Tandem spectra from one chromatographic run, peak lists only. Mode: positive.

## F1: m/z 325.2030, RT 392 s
297.119 (100), 250.156 (29), 212.152 (16), 298.117 (15), 211.143 (6), 251.112 (4)

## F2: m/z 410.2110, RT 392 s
393.140 (100), 392.139 (89), 391.103 (80), 382.187 (55), 381.263 (51), 296.133 (37), 365.113 (33), 383.254 (25), 279.213 (21), 380.142 (20)

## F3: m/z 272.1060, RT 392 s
116.100 (100), 227.152 (22), 173.034 (15)

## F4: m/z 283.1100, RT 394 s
239.090 (100), 237.126 (54), 265.064 (23), 247.114 (23), 211.119 (22), 240.096 (20), 235.120 (16), 238.186 (12), 223.118 (11), 255.110 (8)

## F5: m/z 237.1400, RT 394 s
219.041 (100), 209.175 (26), 220.040 (21), 207.119 (16), 208.065 (6), 182.122 (6), 195.091 (4)

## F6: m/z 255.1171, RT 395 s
237.177 (100), 209.092 (30), 238.119 (21), 182.046 (13), 195.037 (7), 210.025 (5), 210.966 (5), 219.065 (5), 183.082 (5), 225.185 (4)

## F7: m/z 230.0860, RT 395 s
183.127 (100), 170.024 (100), 156.060 (85), 184.089 (65), 168.106 (62), 212.048 (44), 202.110 (40), 185.095 (17), 169.138 (13), 157.069 (12)

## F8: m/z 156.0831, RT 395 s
129.129 (100), 130.051 (9)

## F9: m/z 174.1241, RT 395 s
156.074 (100), 132.102 (51), 146.150 (17), 144.063 (7), 130.052 (6), 133.166 (4)

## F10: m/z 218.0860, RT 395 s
188.070 (100), 190.135 (53), 189.142 (11), 191.162 (8), 172.117 (8), 121.089 (8), 162.071 (7), 200.058 (7), 120.069 (5)

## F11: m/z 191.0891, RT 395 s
161.109 (100), 162.006 (33), 133.172 (17), 68.053 (13), 172.024 (12), 163.015 (11), 120.046 (11), 94.066 (8), 145.085 (7), 160.129 (6)

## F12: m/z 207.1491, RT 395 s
120.108 (100), 162.093 (74), 179.124 (45), 189.137 (27), 87.091 (25), 144.035 (13), 190.002 (11), 163.057 (7), 177.035 (5), 121.097 (5)

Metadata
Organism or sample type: Trichophyton erinacei
MS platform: Orbitrap Fusion
Study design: Culture broth extracts of the dermatophyte Trichophyton erinacei type strain were profiled by LC-MS and molecular networking to detect beta-lactam antibiotics. A pure penicillin G standard was run for comparison.
Strain: IMI 101051
Medium: Sabouraud dextrose broth
Extract: HP-20 resin, acetone eluate
Material: culture broth extract
Dataset: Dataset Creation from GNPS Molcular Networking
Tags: Hedgehog, Trichophyton, Benzylpenicillin
Accession: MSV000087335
